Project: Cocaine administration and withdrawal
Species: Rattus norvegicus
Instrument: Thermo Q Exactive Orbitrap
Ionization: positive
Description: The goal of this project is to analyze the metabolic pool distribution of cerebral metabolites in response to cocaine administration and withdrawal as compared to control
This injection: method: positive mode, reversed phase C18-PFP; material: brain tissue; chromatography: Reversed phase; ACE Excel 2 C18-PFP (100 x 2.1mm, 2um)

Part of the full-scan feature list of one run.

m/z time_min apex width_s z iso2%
730.0 5.58 3.6e4 2 - -
645.4 5.58 2.9e4 3 - -
583.5 5.58 2.8e4 5 - -
422.2 5.60 4.1e4 2 - -
423.3 5.60 3.6e4 3 - -
200.3 5.60 3.3e4 6 - -
365.1 5.60 3.0e4 4 - -
335.3 5.60 5.5e4 2 - -
296.3 5.60 4.0e4 3 - -
301.3 5.60 4.0e4 3 - -
333.3 5.60 3.6e4 3 1 -
427.4 5.60 3.6e4 4 - -
364.3 5.60 2.6e4 3 - -
288.8 5.61 4.7e4 5 - -
196.9 5.61 4.6e4 4 - -
279.1 5.61 2.6e4 4 - -
283.1 5.62 3.8e4 3 - -
271.3 5.62 3.5e4 2 - -
707.7 5.62 3.2e4 4 - -
345.5 5.62 2.9e4 4 - -
448.3 5.62 2.8e4 2 - -
195.9 5.62 2.7e4 4 - -
456.3 5.62 3.9e4 2 - -
256.3 5.62 3.9e4 3 - -
347.3 5.62 2.9e4 6 - -
576.5 5.62 2.6e4 10 - -
461.4 5.62 2.5e4 4 - -
398.1 5.64 4.7e4 2 1 -
638.3 5.65 5.5e4 7 1 -
346.2 5.65 5.3e4 2 - -
344.3 5.66 5.9e4 3 - -
648.5 5.66 5.9e4 3 - -
345.1 5.66 4.7e4 2 - -
565.2 5.66 4.6e4 2 - -
373.0 5.66 3.9e4 3 - -
855.6 5.66 3.4e4 10 - -
547.4 5.66 3.2e4 3 - -
351.4 5.66 3.2e4 2 - -
432.5 5.66 2.9e4 6 - -
333.9 5.66 2.8e4 3 - -
343.1 5.67 7.1e4 3 - -
336.5 5.67 5.7e4 2 - -
342.2 5.67 5.1e4 3 - -
713.4 5.67 4.9e4 2 1 -
710.3 5.67 4.8e4 2 - -
341.0 5.67 4.5e4 3 - -
325.2 5.67 4.2e4 3 - -
432.0 5.67 3.6e4 3 - -
352.3 5.67 3.4e4 3 - -
760.5 5.67 3.1e4 4 1 -
687.6 5.67 2.8e4 2 - -
464.4 5.67 2.5e4 6 - -
353.4 5.68 1.0e5 3 1 -
708.4 5.68 7.7e4 2 1 -
327.3 5.68 1.2e5 2 1 -
305.3 5.68 5.0e4 2 - -
361.2 5.68 4.0e4 3 - -
682.6 5.68 3.7e4 3 - -
331.1 5.68 3.6e4 4 - -
592.5 5.68 3.0e4 4 - -
363.3 5.68 2.8e4 4 - -
359.3 5.69 3.9e4 2 - -
718.3 5.70 4.1e4 7 1 -
901.8 5.70 3.3e4 4 - -
605.4 5.70 2.9e4 5 - -
521.7 5.70 2.7e4 8 - -
735.9 5.71 1.3e5 2 - -
357.2 5.71 1.2e5 2 1 -
878.8 5.72 5.4e4 9 1 29
733.6 5.72 4.6e4 3 - -
615.8 5.72 4.3e4 3 - -
339.4 5.72 4.0e4 3 - -
367.2 5.72 3.4e4 3 - -
366.2 5.72 3.1e4 3 - -
303.4 5.72 2.7e4 2 - -
617.6 5.72 2.5e4 4 - -
348.3 5.73 1.0e5 2 - -
353.3 5.73 7.7e4 2 - -
337.3 5.73 5.9e4 4 - -
331.4 5.73 5.4e4 5 - -
298.2 5.73 4.7e4 2 - -
616.4 5.73 3.5e4 3 - -
846.5 5.73 3.3e4 24 - -
606.3 5.73 3.0e4 6 - -
96.1 5.73 5.6e4 4 - -
104.3 5.75 7.4e4 2 - -
191.2 5.75 6.1e4 22 - -
86.5 5.75 4.6e4 3 - -
164.3 5.76 3.6e4 11 - -
372.4 5.76 3.4e4 3 - -
380.6 5.76 1.0e5 3 - -
361.3 5.76 5.2e4 3 - -
381.4 5.76 4.5e4 3 1 -
720.5 5.76 2.7e4 4 - -
389.2 5.76 2.7e4 4 - -
308.3 5.77 3.6e4 3 - -
390.2 5.77 2.6e4 3 - -
160.3 5.78 3.8e4 9 - -
538.3 5.78 3.7e4 4 - -
282.4 5.78 3.6e4 4 - -
329.4 5.78 3.4e4 3 - -
607.6 5.78 3.2e4 16 - -
234.1 5.78 3.0e4 25 - -
193.1 5.78 2.9e4 8 - -
315.2 5.79 4.9e4 3 - -
300.2 5.79 6.9e4 3 - -
268.7 5.79 2.7e4 11 - -
182.1 5.81 3.1e4 13 - -
196.0 5.81 3.0e4 7 - -
596.4 5.81 2.6e4 17 - -
165.0 5.81 6.2e4 13 - -
282.8 5.81 5.1e4 8 - -
332.2 5.81 4.1e4 2 - -
708.0 5.81 4.0e4 4 - -
633.3 5.82 2.5e4 4 - -
104.3 5.83 5.4e4 3 - -
611.5 5.84 3.2e4 5 - -
874.5 5.84 9.4e4 23 1 -
922.5 5.84 3.1e4 14 1 -
600.8 5.84 2.8e4 5 - -
856.7 5.84 2.7e4 6 - -
904.9 5.84 2.5e4 5 - -
374.8 5.85 5.1e4 2 - -
598.6 5.85 4.3e4 2 - -
284.3 5.85 4.2e4 4 - -
613.6 5.85 3.9e4 5 - -
405.6 5.85 3.4e4 2 - -
466.5 5.85 2.9e4 2 - -
582.3 5.85 2.7e4 5 - -
792.5 5.85 2.6e4 2 - -
608.4 5.86 8.5e4 22 - -
871.9 5.86 7.2e4 4 - -
815.7 5.86 7.1e4 4 1 -
417.0 5.86 6.4e4 2 - -
809.8 5.86 5.8e4 4 - -
793.3 5.86 5.3e4 2 - -
397.3 5.86 3.5e4 4 - -
157.2 5.86 3.0e4 11 - -
633.5 5.86 2.7e4 5 - -
597.6 5.87 2.6e4 4 - -
889.7 5.87 4.3e4 4 - -
602.5 5.87 4.1e4 7 - -
614.2 5.87 3.9e4 5 1 -
898.5 5.88 1.2e5 8 - -
621.4 5.88 7.0e4 2 1 -
609.4 5.88 6.4e4 8 - -
610.3 5.88 6.4e4 8 - -
407.6 5.88 4.5e4 2 - -
997.0 5.88 4.1e4 1 - -
900.5 5.88 3.5e4 8 - -
648.4 5.88 3.4e4 5 - -
881.8 5.88 3.3e4 5 - -
709.0 5.88 3.2e4 8 - -
688.3 5.88 3.1e4 3 - -
432.5 5.88 3.0e4 3 - -
903.7 5.88 3.0e4 7 - -
217.2 5.88 2.8e4 8 - -
413.4 5.89 1.2e5 2 - -
167.1 5.89 9.8e4 22 - -
877.7 5.89 8.7e4 5 1 -
283.3 5.89 4.9e4 2 - -
387.4 5.89 4.4e4 4 - -
591.4 5.89 4.4e4 4 - -
648.9 5.89 4.1e4 7 - -
372.4 5.89 3.9e4 4 - -
642.0 5.89 3.8e4 2 - -
603.5 5.89 3.5e4 4 - -
650.5 5.89 3.0e4 2 - -
406.5 5.89 2.7e4 4 - -
905.9 5.89 2.6e4 7 - -
390.4 5.90 3.1e4 2 - -
620.7 5.90 2.6e4 7 - -
738.4 5.90 1.0e5 2 - -
359.2 5.90 8.5e4 3 1 -
716.4 5.90 3.1e4 4 - -
762.5 5.90 3.1e4 4 - -
375.4 5.91 3.5e4 4 - -
750.5 5.91 3.1e4 2 - -
401.2 5.93 2.5e4 4 - -
86.6 5.93 4.5e4 4 - -
95.9 5.93 4.2e4 3 - -
186.2 5.95 1.2e5 23 - -
196.9 5.95 3.3e4 4 - -
239.2 5.95 2.6e4 23 - -
200.9 5.96 8.5e4 8 - -
145.2 5.96 7.9e4 4 - -
256.9 5.96 5.2e4 4 1 21
274.5 5.96 2.9e4 4 - -
882.3 5.96 5.4e4 2 1 -
409.5 5.98 8.4e4 3 - -
827.4 5.98 7.2e4 4 - -
459.2 5.98 5.3e4 3 1 -
800.8 5.98 4.2e4 4 - -
796.5 5.98 3.2e4 2 - -
408.5 5.98 3.1e4 3 - -
633.1 5.98 3.0e4 4 - -
865.0 5.98 2.6e4 2 - -
185.1 5.99 1.0e5 3 - -
153.2 5.99 8.9e4 2 - -
264.6 5.99 8.1e4 2 - -
453.4 5.99 6.6e4 4 - -
439.3 5.99 6.5e4 4 - -
942.7 5.99 6.3e4 2 1 -
935.2 5.99 5.6e4 2 - -
440.2 5.99 5.2e4 3 1 -
604.9 5.99 4.7e4 3 - -
681.7 5.99 4.5e4 3 - -
510.4 5.99 4.1e4 3 - -
882.9 5.99 3.8e4 4 - -
526.3 5.99 3.1e4 4 - -
634.9 5.99 2.9e4 4 - -
677.4 5.99 2.6e4 2 - -
605.4 5.99 2.5e4 5 - -
802.2 5.99 1.3e5 2 - -
265.0 5.99 1.2e5 2 - -
817.3 5.99 7.2e4 2 - -
438.4 5.99 6.6e4 3 - -
942.0 5.99 6.0e4 2 - -
750.6 5.99 5.8e4 3 - -
901.8 5.99 4.9e4 2 - -
495.0 5.99 4.2e4 4 - -
799.8 5.99 4.1e4 2 - -
680.9 5.99 4.1e4 2 - -
902.5 5.99 3.9e4 4 - -
528.6 5.99 3.6e4 5 - -
684.0 5.99 3.6e4 3 - -
935.8 5.99 3.6e4 4 1 -
485.2 5.99 3.6e4 3 1 -
889.2 5.99 3.5e4 3 1 -
618.9 6.00 1.3e5 3 - -
428.1 6.00 1.2e5 2 - -
687.3 6.00 1.1e5 3 1 -
427.2 6.00 1.0e5 3 - -
506.3 6.00 1.0e5 2 - -
689.8 6.00 9.0e4 2 - -
693.5 6.00 8.3e4 2 - -
694.6 6.00 8.0e4 2 1 -
801.7 6.00 7.8e4 3 - -
689.1 6.00 7.8e4 3 - -
611.6 6.00 7.2e4 3 - -
751.4 6.00 7.2e4 3 - -
603.5 6.00 6.0e4 3 - -
429.1 6.00 5.9e4 2 - -
532.1 6.00 4.5e4 5 - -
888.4 6.00 3.4e4 2 - -
529.5 6.00 3.1e4 3 - -
632.0 6.00 2.8e4 6 - -
886.2 6.00 2.6e4 3 - -
691.7 6.01 9.2e4 3 - -
692.6 6.01 8.6e4 2 - -
534.0 6.01 6.7e4 2 - -
96.2 6.01 5.5e4 3 - -
422.4 6.01 4.8e4 4 - -
494.5 6.01 3.4e4 5 - -
686.6 6.01 3.4e4 3 - -
785.0 6.01 2.6e4 2 - -
532.8 6.01 3.8e4 3 - -
535.4 6.01 2.8e4 6 - -
318.8 6.01 2.8e4 5 - -
308.9 6.01 2.8e4 6 - -
393.0 6.02 3.5e4 3 - -
286.1 6.03 3.0e4 7 - -
756.4 6.03 2.5e4 3 - -
334.8 6.03 1.0e5 3 - -
300.2 6.03 7.2e4 6 - -
243.0 6.03 4.7e4 6 - -
313.0 6.03 4.6e4 6 - -
302.7 6.03 4.2e4 4 - -
229.1 6.03 3.7e4 3 - -
160.3 6.03 3.6e4 12 - -
191.2 6.03 3.4e4 9 - -
915.1 6.03 3.4e4 4 1 -
390.9 6.03 3.3e4 6 - -
426.7 6.03 3.0e4 3 - -
129.2 6.03 2.7e4 10 - -
242.3 6.03 2.5e4 3 - -
314.7 6.04 1.0e5 2 1 29
203.1 6.04 9.2e4 4 - -
274.2 6.04 6.0e4 5 - -
271.0 6.04 5.8e4 5 - -
262.9 6.04 5.6e4 3 - -
707.5 6.04 5.3e4 3 1 -
192.9 6.04 4.6e4 2 - -
286.9 6.04 4.2e4 6 - -
273.0 6.04 4.0e4 8 - -
913.1 6.04 3.8e4 4 1 -
277.0 6.04 3.7e4 2 - -
671.6 6.04 3.7e4 9 - -
322.8 6.04 3.6e4 5 - -
578.2 6.04 3.6e4 3 - -
296.1 6.04 3.5e4 5 - -
356.6 6.04 3.3e4 2 - -
280.6 6.04 3.3e4 3 - -
299.2 6.04 3.0e4 10 - -
249.0 6.04 3.0e4 5 - -
590.6 6.04 3.0e4 4 - -
383.0 6.04 3.0e4 3 - -
320.2 6.04 3.0e4 6 - -
431.9 6.04 2.9e4 2 - -
568.3 6.04 2.8e4 3 - -
917.1 6.04 2.8e4 3 - -
436.4 6.04 2.7e4 2 - -
579.3 6.04 2.7e4 6 - -
288.0 6.05 6.7e4 7 - -
757.0 6.05 6.0e4 7 - -
911.2 6.05 4.5e4 2 - -
761.1 6.05 3.9e4 9 - -
358.3 6.05 3.4e4 2 - -
260.8 6.05 3.0e4 4 - -
247.0 6.05 2.9e4 4 - -
595.4 6.05 2.6e4 8 - -
317.8 6.05 2.6e4 4 - -
301.7 6.05 2.6e4 3 - -
388.1 6.05 2.5e4 10 - -
609.4 6.06 5.8e4 15 - -
759.1 6.06 4.8e4 7 - -
762.1 6.06 3.1e4 5 - -
286.6 6.06 2.8e4 7 - -
287.5 6.06 2.8e4 4 - -
174.3 6.06 7.4e4 2 - -
200.2 6.06 4.6e4 12 - -
95.7 6.06 3.1e4 4 - -
610.3 6.07 5.9e4 15 - -
281.8 6.07 3.9e4 4 - -
320.8 6.07 2.9e4 4 - -
206.0 6.08 1.1e5 3 - -
409.1 6.08 7.2e4 2 - -
593.4 6.08 3.0e4 12 - -
834.5 6.08 2.5e4 10 - -
200.9 6.08 1.2e5 20 - -
874.5 6.09 7.8e4 14 - -
268.1 6.10 3.4e4 4 - -
607.6 6.10 3.4e4 7 - -
256.2 6.11 5.6e4 4 - -
281.2 6.11 3.0e4 10 - -
601.9 6.11 2.8e4 6 - -
413.3 6.12 2.6e4 4 - -
756.4 6.13 3.3e4 8 - -
612.3 6.13 3.3e4 9 - -
274.0 6.13 3.2e4 14 - -
649.5 6.13 2.9e4 9 - -
192.1 6.13 2.8e4 33 - -
881.7 6.13 2.8e4 4 - -
284.1 6.13 2.8e4 6 - -
432.5 6.13 2.7e4 4 - -
376.2 6.13 2.6e4 16 - -
727.6 6.13 2.5e4 2 - -
608.3 6.14 1.1e5 14 - -
410.9 6.14 8.9e4 3 - -
412.8 6.14 5.6e4 3 - -
654.3 6.14 4.9e4 4 1 -
401.2 6.14 4.8e4 6 - -
414.2 6.14 4.6e4 3 - -
234.0 6.14 4.3e4 27 - -
669.2 6.14 4.3e4 13 - -
846.4 6.14 3.7e4 4 - -
922.6 6.14 3.4e4 8 1 -
660.3 6.14 3.3e4 7 - -
489.4 6.14 3.0e4 2 - -
875.6 6.14 2.7e4 13 - -
728.3 6.14 2.6e4 5 - -
444.1 6.14 2.5e4 4 - -
403.0 6.14 4.4e4 2 - -
414.8 6.14 4.1e4 4 - -
393.2 6.14 3.7e4 2 - -
606.4 6.14 3.5e4 12 - -
658.3 6.14 2.6e4 5 - -
653.8 6.14 2.6e4 14 - -
532.2 6.15 3.4e4 4 - -
986.0 6.17 5.3e4 4 1 -
338.4 6.17 5.0e4 3 1 -
750.1 6.17 2.6e4 3 - -
604.3 6.18 4.4e4 10 - -
254.8 6.19 5.7e4 11 - -
268.2 6.20 5.8e4 4 - -
164.3 6.20 3.6e4 8 - -
642.2 6.20 2.7e4 15 - -
423.1 6.20 4.3e4 4 1 -
598.3 6.20 3.7e4 5 - -
281.4 6.20 3.3e4 2 - -
605.4 6.20 3.2e4 5 - -
370.4 6.21 8.5e4 15 1 -
300.8 6.22 6.5e4 4 - -
900.5 6.22 5.8e4 14 1 -
237.1 6.22 3.1e4 16 - -
738.4 6.22 2.8e4 5 1 -
897.7 6.22 2.8e4 6 - -
227.1 6.22 2.7e4 26 - -
251.1 6.23 7.4e4 18 - -
141.2 6.23 6.5e4 12 - -
274.3 6.23 4.5e4 4 - -
749.2 6.23 3.1e4 7 - -
658.3 6.23 2.5e4 4 - -
700.2 6.23 7.8e4 3 1 18
267.0 6.23 3.2e4 8 - -
402.2 6.23 2.8e4 15 - -
367.4 6.23 2.7e4 11 - -
282.1 6.24 6.7e4 7 - -
253.0 6.24 3.6e4 11 - -
602.4 6.24 3.3e4 5 - -
